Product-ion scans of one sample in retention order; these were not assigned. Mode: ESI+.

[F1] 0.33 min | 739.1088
peak 100.0773 10
peak 101.0615 21
peak 118.0873 100
peak 119.0893 4
peak 496.1350 4
peak 622.0317 52
peak 623.0136 4

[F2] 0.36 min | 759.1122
peak 121.0657 35
peak 122.0685 3
peak 138.0924 17
peak 540.0066 3
peak 622.0285 100
peak 623.0322 15
peak 624.0322 3

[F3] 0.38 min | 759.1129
peak 121.0657 37
peak 122.0692 3
peak 138.0922 15
peak 540.0025 3
peak 622.0289 100
peak 623.0308 15

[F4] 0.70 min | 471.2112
peak 129.0655 5
peak 132.0671 24
peak 133.0693 5
peak 136.0774 4
peak 161.0719 5
peak 195.0774 75
peak 196.0794 7
peak 223.0730 100
peak 224.0748 24
peak 232.1443 6
peak 294.1453 12
peak 295.1493 7
peak 322.1436 8

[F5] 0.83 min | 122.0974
peak 77.0399 64
peak 78.0433 5
peak 79.0555 39
peak 80.0595 3
peak 95.0501 18
peak 102.0462 2
peak 103.0553 78
peak 104.0589 8
peak 105.0464 20
peak 105.0710 100
peak 106.0740 12

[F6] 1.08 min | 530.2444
peak 144.0673 5
peak 173.0934 100
peak 174.0979 8
peak 187.1039 5
peak 195.0772 30
peak 196.0818 6
peak 223.0731 49
peak 224.0762 5
peak 294.1460 8

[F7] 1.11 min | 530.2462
peak 72.0833 5
peak 173.0924 100
peak 174.0948 7
peak 195.0758 15
peak 223.0721 46
peak 294.1465 5

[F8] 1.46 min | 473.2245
peak 116.0713 21
peak 117.0726 7
peak 121.0795 4
peak 122.0636 6
peak 161.0719 6
peak 166.0517 6
peak 195.0779 94
peak 196.0842 7
peak 223.0718 100
peak 224.0755 23
peak 225.0740 4
peak 294.1424 17
peak 295.1447 5

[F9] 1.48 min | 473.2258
peak 70.0665 3
peak 116.0715 18
peak 117.0711 2
peak 120.0461 2
peak 127.0864 3
peak 161.0758 3
peak 166.0507 2
peak 167.0560 2
peak 195.0767 50
peak 196.0818 7
peak 213.0883 4
peak 223.0727 100
peak 224.0751 13
peak 241.0827 4
peak 294.1448 6
peak 315.1661 5
peak 322.1401 6

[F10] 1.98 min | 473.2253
peak 70.0648 3
peak 72.0832 4
peak 116.0705 13
peak 122.0622 4
peak 127.0867 8
peak 129.0957 2
peak 149.0733 2
peak 155.0826 8
peak 167.0802 5
peak 168.0687 3
peak 187.1095 10
peak 195.0773 68
peak 196.0801 5
peak 213.0865 3
peak 223.0723 100
peak 224.0743 16
peak 244.1280 4
peak 294.1432 12
peak 322.1420 5

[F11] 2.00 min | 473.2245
peak 116.0711 15
peak 127.0854 4
peak 133.0784 3
peak 161.0710 4
peak 166.0487 5
peak 187.1068 8
peak 195.0778 73
peak 196.0786 6
peak 223.0725 100
peak 224.0750 17
peak 232.1420 9
peak 294.1463 11
peak 322.1370 5

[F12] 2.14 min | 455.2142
peak 70.0660 3
peak 116.0705 11
peak 120.0441 2
peak 122.0618 5
peak 133.0771 3
peak 161.0710 3
peak 166.0539 4
peak 167.0848 3
peak 195.0778 75
peak 196.0804 7
peak 213.0894 3
peak 223.0723 100
peak 224.0748 10
peak 225.0775 3
peak 232.1432 4
peak 294.1455 11
peak 322.1416 6

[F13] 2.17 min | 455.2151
peak 70.0683 2
peak 116.0718 15
peak 120.0454 3
peak 122.0601 5
peak 149.0711 2
peak 161.0735 3
peak 166.0524 4
peak 179.0820 3
peak 195.0769 85
peak 196.0794 8
peak 223.0721 100
peak 224.0760 13
peak 232.1449 3
peak 294.1457 12
peak 322.1389 6

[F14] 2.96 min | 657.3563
peak 143.1185 10
peak 157.0988 18
peak 171.1134 12
peak 185.0934 23
peak 186.1244 10
peak 187.1085 100
peak 188.1117 10
peak 271.1412 12
peak 274.1407 67
peak 282.1812 9
peak 285.1559 18
peak 301.1513 11
peak 354.1790 14
peak 356.2297 31
peak 372.1874 16
peak 384.2249 14
peak 426.2359 9
peak 443.2618 31
peak 453.2444 12
peak 471.2565 45
peak 472.2584 9
peak 657.3575 28

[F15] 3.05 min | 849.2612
peak 143.0822 2
peak 155.0775 1
peak 157.1032 1
peak 177.0568 10
peak 178.0612 4
peak 179.0611 1
peak 189.0867 3
peak 264.0695 2
peak 285.1456 1
peak 339.1070 2
peak 340.1111 4
peak 354.2171 1
peak 415.1930 2
peak 433.1217 6
peak 511.1584 2
peak 580.3428 1
peak 667.3720 2
peak 682.3556 2
peak 846.2518 1
peak 849.2620 100

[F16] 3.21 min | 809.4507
peak 155.0839 4
peak 185.1294 5
peak 212.1043 9
peak 283.1393 3
peak 283.1772 8
peak 311.1716 13
peak 315.1673 13
peak 329.1826 26
peak 330.1861 4
peak 352.1973 4
peak 372.1895 8
peak 380.1943 9
peak 382.2102 4
peak 437.2150 4
peak 481.2776 6
peak 526.2623 100
peak 527.2665 29
peak 528.2664 6
peak 625.3304 7
peak 639.3457 15
peak 640.3508 5
peak 809.4510 29

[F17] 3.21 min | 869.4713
peak 173.0945 9
peak 189.0890 15
peak 270.1451 20
peak 327.1692 16
peak 329.1827 12
peak 345.1823 38
peak 398.2404 21
peak 412.2548 8
peak 426.2377 60
peak 427.2393 13
peak 497.3084 22
peak 498.3219 8
peak 525.3029 43
peak 526.2556 11
peak 526.3018 15
peak 582.3227 10
peak 614.3167 31
peak 615.3190 15
peak 653.4041 9
peak 681.3898 38
peak 682.4029 15
peak 869.4705 100

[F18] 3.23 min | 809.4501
peak 155.0816 6
peak 169.0987 4
peak 173.0923 5
peak 212.1041 13
peak 283.1418 4
peak 283.1759 8
peak 311.1722 12
peak 315.1666 16
peak 329.1844 22
peak 330.1844 4
peak 352.1994 5
peak 372.1881 13
peak 380.1901 9
peak 382.2115 4
peak 437.2128 5
peak 481.2768 5
peak 526.2627 100
peak 527.2664 29
peak 625.3376 6
peak 639.3422 10
peak 640.3467 6
peak 809.4490 19

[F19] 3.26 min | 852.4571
peak 101.0724 6
peak 155.0828 7
peak 173.0916 7
peak 229.1558 37
peak 243.1102 12
peak 254.1467 7
peak 257.1212 6
peak 260.1356 9
peak 337.1884 6
peak 371.1691 13
peak 425.2139 8
peak 482.2971 48
peak 483.3024 12
peak 513.2780 14
peak 596.3136 8
peak 606.2953 9
peak 607.2841 17
peak 608.2820 6
peak 624.3092 100
peak 625.3115 32
peak 626.3162 7
peak 852.4524 31

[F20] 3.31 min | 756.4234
peak 129.1026 22
peak 214.1205 16
peak 217.1192 94
peak 271.1395 18
peak 282.1800 23
peak 313.1866 15
peak 325.1877 16
peak 356.2295 24
peak 384.2250 20
peak 399.2359 17
peak 413.2561 25
peak 427.2296 22
peak 438.2735 24
peak 441.2470 36
peak 512.3193 100
peak 513.3229 28
peak 522.3044 81
peak 523.3061 27
peak 540.3144 93
peak 541.3162 32
peak 542.2936 16
peak 756.4247 44

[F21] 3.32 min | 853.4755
peak 155.0826 9
peak 173.0918 6
peak 189.0886 19
peak 254.1493 14
peak 311.1718 17
peak 329.1895 6
peak 345.1790 32
peak 346.1775 6
peak 353.2219 5
peak 382.2490 17
peak 410.2410 43
peak 411.2440 9
peak 426.2325 8
peak 481.3137 17
peak 509.3096 49
peak 510.3120 22
peak 566.3235 6
peak 598.3199 17
peak 599.3256 6
peak 665.3995 11
peak 681.3926 5
peak 853.4766 100

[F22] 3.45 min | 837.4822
peak 155.0814 16
peak 173.0937 14
peak 189.0873 10
peak 254.1510 32
peak 311.1728 40
peak 329.1824 61
peak 330.1856 11
peak 382.2451 35
peak 383.2496 10
peak 410.2409 100
peak 411.2431 23
peak 481.3152 35
peak 482.3161 11
peak 509.3091 85
peak 510.3127 26
peak 566.3300 19
peak 582.3228 25
peak 637.4034 10
peak 641.3674 13
peak 665.3967 50
peak 666.4039 20
peak 837.4813 100

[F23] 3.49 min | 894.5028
peak 129.1047 11
peak 173.0945 20
peak 189.0876 18
peak 254.1505 25
peak 285.1906 15
peak 311.1719 25
peak 313.1880 18
peak 382.2442 33
peak 410.2393 100
peak 411.2431 22
peak 467.2633 20
peak 538.3349 13
peak 566.3298 39
peak 567.3279 13
peak 582.3258 91
peak 583.3334 16
peak 605.3441 10
peak 623.3509 16
peak 694.4205 15
peak 722.4172 69
peak 723.4264 33
peak 894.4973 81

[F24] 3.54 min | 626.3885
peak 115.0868 3
peak 120.0839 3
peak 129.1023 4
peak 136.0755 4
peak 143.1186 5
peak 171.1142 4
peak 173.0950 6
peak 189.0884 4
peak 198.1243 4
peak 226.1199 7
peak 340.1889 4
peak 357.2137 16
peak 358.2210 4
peak 477.0030 3
peak 477.9959 3
peak 478.9980 4
peak 540.0104 4
peak 541.0051 10
peak 542.0151 3
peak 622.0323 3
peak 623.0324 100
peak 624.0355 27

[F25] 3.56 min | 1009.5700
peak 189.0865 18
peak 254.1502 12
peak 329.1807 30
peak 345.1756 13
peak 410.2403 29
peak 426.2386 15
peak 509.3072 27
peak 525.3048 13
peak 566.3316 12
peak 582.3192 15
peak 653.3663 16
peak 665.4028 40
peak 666.4035 14
peak 679.4117 19
peak 681.3942 47
peak 682.3932 18
peak 754.3994 27
peak 755.4141 13
peak 837.4965 12
peak 934.5391 13
peak 1007.5841 34
peak 1009.5643 100

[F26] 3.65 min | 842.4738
peak 173.0937 16
peak 189.0873 17
peak 214.1189 10
peak 246.1446 16
peak 271.1415 18
peak 285.1563 13
peak 328.1640 17
peak 339.2066 11
peak 356.2314 20
peak 384.2259 12
peak 400.2198 28
peak 413.2531 22
peak 441.2461 14
peak 459.2540 28
peak 470.2733 12
peak 480.2583 14
peak 498.2702 18
peak 569.3430 20
peak 579.3255 17
peak 597.3345 20
peak 686.3831 14
peak 842.4728 100

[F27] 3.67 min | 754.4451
peak 129.1031 7
peak 155.0829 18
peak 172.1087 6
peak 240.1725 7
peak 268.1670 19
peak 311.1745 6
peak 325.1888 32
peak 326.1913 6
peak 327.2043 5
peak 396.2628 25
peak 397.2631 5
peak 424.2562 29
peak 425.2605 9
peak 453.2821 7
peak 481.2773 15
peak 552.3514 8
peak 580.3464 19
peak 581.3528 10
peak 598.3557 100
peak 599.3589 38
peak 600.3605 6
peak 754.4440 21

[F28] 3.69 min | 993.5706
peak 155.0831 11
peak 173.0944 34
peak 189.0887 23
peak 254.1518 16
peak 311.1748 21
peak 313.1877 10
peak 329.1843 28
peak 382.2493 14
peak 410.2425 58
peak 412.2540 12
peak 509.3077 30
peak 510.3166 14
peak 566.3234 16
peak 567.3284 9
peak 637.4006 11
peak 638.3996 10
peak 665.3977 79
peak 666.3987 20
peak 738.4158 44
peak 739.4202 24
peak 918.5345 11
peak 993.5719 100

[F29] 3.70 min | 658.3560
peak 70.0659 5
peak 120.0807 5
peak 129.1029 4
peak 169.0642 6
peak 173.0929 4
peak 183.1522 3
peak 186.0883 41
peak 189.0874 4
peak 217.1349 37
peak 218.1387 7
peak 229.1560 100
peak 230.1593 11
peak 245.1303 19
peak 246.1347 3
peak 283.1406 14
peak 288.1368 5
peak 376.2235 6
peak 385.1912 4
peak 402.2157 8
peak 403.2141 3
peak 430.2108 10
peak 473.2763 15

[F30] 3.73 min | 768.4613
peak 70.0651 6
peak 141.1046 6
peak 155.0830 32
peak 172.1082 5
peak 173.0945 8
peak 189.0893 10
peak 228.1349 7
peak 240.1714 10
peak 268.1689 15
peak 269.1218 6
peak 325.1876 7
peak 339.1996 8
peak 382.2102 10
peak 383.2176 6
peak 467.2997 14
peak 495.2921 12
peak 581.3680 8
peak 584.3420 100
peak 585.3417 42
peak 586.3476 9
peak 766.3888 5
peak 768.4703 9

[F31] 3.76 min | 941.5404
peak 173.0916 7
peak 189.0889 7
peak 214.1183 6
peak 299.2090 6
peak 327.2055 6
peak 384.2282 7
peak 413.2519 11
peak 427.2293 6
peak 441.2462 15
peak 501.3015 6
peak 512.3217 13
peak 540.3137 17
peak 558.3212 7
peak 579.3248 6
peak 615.3460 12
peak 636.3503 6
peak 654.3510 6
peak 749.4315 7
peak 767.4434 19
peak 768.4419 9
peak 923.5198 7
peak 941.5388 100

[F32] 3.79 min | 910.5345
peak 129.1026 7
peak 155.0817 6
peak 173.0931 7
peak 189.0881 17
peak 283.1788 8
peak 311.1711 15
peak 340.1963 7
peak 368.1927 9
peak 400.2186 10
peak 424.2629 6
peak 481.2783 15
peak 538.2958 8
peak 552.3171 8
peak 570.3298 18
peak 623.3871 9
peak 627.3445 11
peak 651.3812 23
peak 652.3864 12
peak 740.4277 7
peak 764.4644 17
peak 765.4615 12
peak 910.5356 100

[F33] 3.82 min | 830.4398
peak 155.0819 8
peak 171.0776 10
peak 173.0947 6
peak 188.1032 7
peak 242.1510 10
peak 263.1414 19
peak 270.1462 13
peak 320.1606 23
peak 327.1678 16
peak 398.2049 13
peak 419.2299 6
peak 483.2917 12
peak 484.3024 6
peak 511.2895 22
peak 512.2944 7
peak 540.3080 6
peak 568.3055 13
peak 571.2891 6
peak 589.2992 100
peak 590.3004 34
peak 591.3064 8
peak 830.4418 48

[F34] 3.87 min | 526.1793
peak 214.9529 3
peak 369.1759 4
peak 387.1873 10
peak 388.1909 3
peak 405.1951 9
peak 406.1982 3
peak 423.2090 5
peak 443.1449 2
peak 467.1380 4
peak 485.1528 61
peak 486.1546 12
peak 487.1575 6
peak 503.0904 3
peak 503.1621 100
peak 504.1674 26
peak 505.1638 10
peak 507.1479 2
peak 521.1791 3

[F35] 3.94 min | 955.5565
peak 155.0811 9
peak 173.0924 16
peak 189.0885 16
peak 285.1609 9
peak 356.2266 14
peak 364.1909 11
peak 384.2225 12
peak 413.2556 13
peak 430.2307 17
peak 441.2450 11
peak 442.2620 15
peak 515.3196 9
peak 526.3432 17
peak 569.3401 10
peak 572.3361 9
peak 579.3268 9
peak 597.3439 13
peak 611.3544 15
peak 629.3599 12
peak 682.4218 16
peak 710.4171 14
peak 955.5583 100

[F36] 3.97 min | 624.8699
peak 393.9697 3
peak 415.9750 2
peak 455.9892 3
peak 475.9941 3
peak 477.9901 5
peak 540.0068 12
peak 558.0179 4
peak 622.0288 100
peak 623.0317 17

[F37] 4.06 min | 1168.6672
peak 173.0955 11
peak 189.0895 13
peak 329.1776 4
peak 356.2296 4
peak 384.2292 5
peak 413.2548 9
peak 441.2530 5
peak 526.3364 6
peak 536.3305 6
peak 583.3478 5
peak 615.3443 15
peak 616.3523 7
peak 749.4314 7
peak 767.4468 12
peak 824.4575 5
peak 825.4694 5
peak 843.4688 4
peak 994.5594 8
peak 996.5801 5
peak 998.5731 5
peak 1150.6372 4
peak 1168.6685 100

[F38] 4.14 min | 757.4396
peak 70.0667 5
peak 86.0985 5
peak 136.0768 3
peak 155.0841 23
peak 187.1093 100
peak 188.1122 9
peak 189.0863 4
peak 226.1569 10
peak 254.1512 20
peak 311.1749 12
peak 325.1902 5
peak 396.2608 6
peak 410.2405 3
peak 424.2538 7
peak 438.2749 8
peak 439.2697 11
peak 467.2605 16
peak 507.2949 5
peak 580.3270 3
peak 610.3567 5
peak 671.3574 4
peak 720.4028 11

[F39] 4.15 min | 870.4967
peak 155.0827 10
peak 173.0924 8
peak 187.1086 100
peak 189.0872 6
peak 212.1043 6
peak 226.1217 7
peak 226.1549 7
peak 254.1507 14
peak 311.1748 52
peak 312.1776 7
peak 339.2061 9
peak 396.2647 13
peak 410.2387 12
peak 424.2527 20
peak 467.2629 13
peak 566.3298 6
peak 610.3533 14
peak 611.3503 8
peak 663.3828 22
peak 720.4014 10
peak 721.4065 7
peak 777.4211 7

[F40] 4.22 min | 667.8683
peak 70.0665 6
peak 169.1329 12
peak 183.1500 14
peak 197.1293 9
peak 203.1212 9
peak 211.1464 15
peak 214.1176 7
peak 229.1550 100
peak 230.1581 28
peak 301.1581 8
peak 308.1957 5
peak 388.1455 6
peak 407.2635 9
peak 425.2756 6
peak 442.1998 5
peak 452.1773 5
peak 487.2260 4
peak 501.3034 4
peak 584.2284 5
peak 622.0282 34
peak 623.0342 7
peak 655.3099 4

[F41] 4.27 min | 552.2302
peak 148.0054 4
peak 393.2396 1
peak 411.2516 3
peak 412.2495 1
peak 429.2694 1
peak 478.2629 1
peak 479.2691 1
peak 500.2454 2
peak 501.2367 1
peak 516.2089 2
peak 517.2120 1
peak 518.2217 1
peak 518.2569 1
peak 519.2546 1
peak 534.2206 10
peak 535.2238 3
peak 536.2239 1
peak 536.2664 3
peak 537.2725 1
peak 552.2303 100

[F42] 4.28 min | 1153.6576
peak 205.0700 10
peak 217.1185 14
peak 254.1503 5
peak 367.2414 4
peak 396.2626 4
peak 421.3520 4
peak 424.2596 5
peak 439.3552 6
peak 470.2614 16
peak 471.2635 5
peak 537.3403 8
peak 538.3434 4
peak 571.3271 9
peak 572.3297 4
peak 583.3466 11
peak 656.4100 9
peak 684.4099 38
peak 685.4104 14
peak 937.5460 32
peak 938.5479 18
peak 939.5595 5
peak 1153.6602 100

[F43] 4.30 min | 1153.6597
peak 187.0601 13
peak 205.0725 34
peak 217.1190 14
peak 421.3479 6
peak 424.2514 7
peak 439.3552 10
peak 470.2590 28
peak 523.3262 6
peak 537.3405 9
peak 543.3328 6
peak 571.3228 14
peak 572.3322 6
peak 583.3474 11
peak 656.4099 12
peak 657.4208 9
peak 684.4081 46
peak 685.4128 20
peak 909.5427 6
peak 937.5525 36
peak 938.5522 19
peak 939.5565 8
peak 1153.6614 100

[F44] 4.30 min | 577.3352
peak 70.0663 14
peak 127.0386 5
peak 141.0181 6
peak 155.0827 13
peak 217.1198 100
peak 218.1220 13
peak 226.1572 5
peak 240.1721 8
peak 254.1520 6
peak 268.1626 7
peak 297.1976 6
peak 302.1521 9
peak 325.1925 12
peak 326.1904 6
peak 396.2585 8
peak 424.2538 10
peak 444.2611 5
peak 509.3538 6
peak 537.3405 7
peak 543.3284 7
peak 552.2346 5
peak 571.3267 6

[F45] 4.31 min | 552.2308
peak 120.0840 8
peak 128.0712 10
peak 129.1017 5
peak 145.0999 12
peak 148.0048 14
peak 150.0022 6
peak 155.0841 6
peak 171.1515 6
peak 253.1971 6
peak 255.2112 7
peak 337.2565 7
peak 427.2457 5
peak 481.3476 8
peak 499.3577 9
peak 500.2483 11
peak 500.3596 7
peak 517.3591 6
peak 519.2608 5
peak 534.2142 18
peak 536.2652 10
peak 538.2493 5
peak 552.2306 100

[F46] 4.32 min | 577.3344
peak 120.0834 10
peak 129.1026 11
peak 143.1203 8
peak 155.0824 27
peak 171.1134 7
peak 199.1115 7
peak 217.1196 100
peak 218.1221 12
peak 226.1592 9
peak 240.1762 8
peak 254.1503 8
peak 268.1694 14
peak 270.1775 6
peak 302.1518 12
peak 325.1940 16
peak 387.2451 11
peak 396.2613 13
peak 424.2573 20
peak 531.2236 6
peak 537.3339 12
peak 543.3268 16
peak 577.3334 9

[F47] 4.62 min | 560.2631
peak 148.0059 9
peak 243.1184 3
peak 375.2181 6
peak 434.2912 6
peak 461.1883 3
peak 500.2104 4
peak 506.2337 7
peak 522.2336 3
peak 524.2435 7
peak 540.2644 3
peak 555.2507 3
peak 557.2458 9
peak 558.2504 12
peak 560.2633 100

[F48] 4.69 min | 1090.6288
peak 155.0830 36
peak 226.1561 22
peak 254.1506 56
peak 260.1613 23
peak 283.1773 23
peak 311.1721 100
peak 312.1756 20
peak 382.2480 44
peak 410.2400 84
peak 411.2460 23
peak 453.2836 26
peak 481.2773 81
peak 482.2802 22
peak 509.3091 78
peak 510.3051 24
peak 570.3192 20
peak 580.3461 17
peak 627.3436 29
peak 708.4064 34
peak 918.5378 23
peak 1064.6104 41
peak 1065.6237 18

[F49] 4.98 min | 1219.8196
peak 245.1545 2
peak 271.1703 6
peak 335.2379 15
peak 336.2411 4
peak 353.2485 83
peak 354.2518 22
peak 355.2558 3
peak 371.2590 43
peak 372.2626 11
peak 389.2695 100
peak 390.2729 27
peak 391.2756 4
peak 407.2798 6
peak 795.5397 8
peak 796.5433 4
peak 813.5500 37
peak 814.5533 21
peak 815.5568 5

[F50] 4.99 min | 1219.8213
peak 245.1549 3
peak 271.1702 7
peak 335.2380 17
peak 336.2409 4
peak 353.2487 83
peak 354.2518 23
peak 355.2556 3
peak 371.2592 47
peak 372.2625 12
peak 389.2697 100
peak 390.2729 28
peak 391.2756 4
peak 407.2799 7
peak 795.5402 7
peak 796.5429 4
peak 813.5503 33
peak 814.5538 18
peak 815.5571 5

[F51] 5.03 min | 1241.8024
peak 389.2683 2
peak 407.2800 2
peak 424.3064 3
peak 427.2495 2
peak 429.2619 100
peak 430.2656 27
peak 431.2672 5
peak 447.2726 11
peak 448.2748 3
peak 629.3910 3
peak 629.8922 3
peak 835.5310 20
peak 836.5346 11
peak 837.5378 3

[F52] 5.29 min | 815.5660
peak 245.1550 2
peak 337.2540 4
peak 355.2645 100
peak 356.2676 23
peak 357.2707 2
peak 371.2595 6
peak 373.2747 69
peak 374.2782 16
peak 391.2853 2

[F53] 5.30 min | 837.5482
peak 355.2646 43
peak 356.2680 13
peak 373.2750 38
peak 374.2785 12
peak 391.2857 3
peak 426.3223 10
peak 427.3258 4
peak 431.2781 100
peak 432.2815 23
peak 433.2845 3
peak 449.2888 5

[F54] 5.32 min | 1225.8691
peak 355.2646 59
peak 356.2679 15
peak 357.2711 2
peak 373.2752 100
peak 374.2786 28
peak 375.2816 4
peak 391.2857 8
peak 392.2889 2
peak 781.5624 3
peak 799.5721 9
peak 800.5757 5
peak 817.5825 30
peak 818.5860 16
peak 819.5891 4

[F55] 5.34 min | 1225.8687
peak 355.2647 59
peak 356.2681 15
peak 357.2711 2
peak 373.2752 100
peak 374.2787 26
peak 375.2820 4
peak 391.2858 8
peak 392.2889 2
peak 799.5729 6
peak 800.5775 4
peak 817.5827 22
peak 818.5864 11
peak 819.5905 3

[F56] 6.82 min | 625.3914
peak 393.9726 4
peak 415.9721 3
peak 455.9885 2
peak 475.9943 2
peak 477.9909 4
peak 540.0054 14
peak 541.0081 3
peak 558.0176 3
peak 622.0283 100
peak 623.0308 29

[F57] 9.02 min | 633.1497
peak 73.0486 3
peak 223.0654 6
peak 224.0615 3
peak 225.0542 3
peak 269.0027 3
peak 283.0503 2
peak 283.2645 3
peak 286.0113 3
peak 287.0096 4
peak 299.0745 3
peak 300.0655 5
peak 301.0646 4
peak 301.1436 2
peak 311.2982 3
peak 355.0706 6
peak 356.0695 3
peak 357.0681 9
peak 359.0757 3
peak 633.1502 100

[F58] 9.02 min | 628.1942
peak 73.0489 14
peak 149.0464 8
peak 207.0330 13
peak 223.0646 34
peak 224.0654 21
peak 225.0419 8
peak 225.0673 10
peak 267.0006 17
peak 281.0517 21
peak 282.0544 9
peak 285.0128 21
peak 299.0634 40
peak 300.0639 9
peak 355.0721 100
peak 356.0716 31
peak 357.0671 17
peak 359.0301 14
peak 361.0251 9
peak 371.1026 23
peak 372.1040 14
peak 429.0864 10
peak 430.0924 10

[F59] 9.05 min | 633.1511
peak 223.0624 4
peak 224.0643 2
peak 225.0458 3
peak 227.0425 1
peak 266.9960 2
peak 268.9991 2
peak 283.0502 2
peak 283.2635 2
peak 285.0114 4
peak 287.0067 3
peak 299.0641 4
peak 300.0601 2
peak 301.0625 3
peak 343.0197 2
peak 355.0667 5
peak 356.0719 6
peak 357.0677 14
peak 358.0685 3
peak 361.0240 2
peak 373.0973 2
peak 431.0871 2
peak 633.1495 100

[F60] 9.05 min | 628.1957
peak 167.0558 7
peak 223.0650 40
peak 224.0662 14
peak 225.0440 18
peak 266.9987 17
peak 281.0525 27
peak 285.0105 30
peak 286.0127 9
peak 297.0819 7
peak 299.0635 34
peak 300.0649 11
peak 301.0620 9
peak 341.0174 11
peak 355.0703 100
peak 356.0713 31
peak 357.0705 20
peak 359.0302 21
peak 360.0305 7
peak 371.1014 16
peak 372.0999 8
peak 373.0995 5
peak 429.0857 8

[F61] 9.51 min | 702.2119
peak 149.0454 10
peak 167.0558 7
peak 223.0647 36
peak 224.0670 6
peak 225.0421 8
peak 281.0505 14
peak 285.0114 20
peak 297.0831 11
peak 299.0638 42
peak 300.0623 12
peak 341.0183 13
peak 355.0707 100
peak 356.0704 31
peak 357.0687 14
peak 359.0298 32
peak 360.0316 15
peak 361.0280 6
peak 371.0999 22
peak 372.1041 13
peak 373.0915 6
peak 429.0884 25
peak 430.0901 10

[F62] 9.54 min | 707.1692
peak 73.0477 2
peak 223.0653 4
peak 225.0591 2
peak 282.0518 2
peak 285.0113 2
peak 286.0122 2
peak 287.0093 2
peak 299.0635 4
peak 300.0659 2
peak 301.0594 2
peak 341.0196 2
peak 342.0193 2
peak 343.0169 2
peak 355.0727 6
peak 356.0731 4
peak 357.0697 8
peak 358.0727 2
peak 359.0280 2
peak 360.0293 2
peak 361.0277 4
peak 431.0894 3
peak 707.1690 100

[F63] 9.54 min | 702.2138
peak 73.0487 12
peak 149.0446 10
peak 223.0655 45
peak 224.0661 10
peak 225.0443 18
peak 266.9994 12
peak 281.0521 16
peak 285.0100 26
peak 297.0824 9
peak 299.0636 46
peak 300.0639 15
peak 341.0182 24
peak 342.0209 11
peak 355.0703 100
peak 356.0709 42
peak 357.0695 21
peak 359.0287 47
peak 360.0321 8
peak 371.1028 27
peak 372.1028 11
peak 429.0891 37
peak 430.0897 12

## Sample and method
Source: Acinonyx jubatus
Instrument: maXis
This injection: treatment: diet transition phase 3; method: C18 UHPLC, maXis Q-TOF, positive mode; material: feces; extract: 50% methanol
Dataset: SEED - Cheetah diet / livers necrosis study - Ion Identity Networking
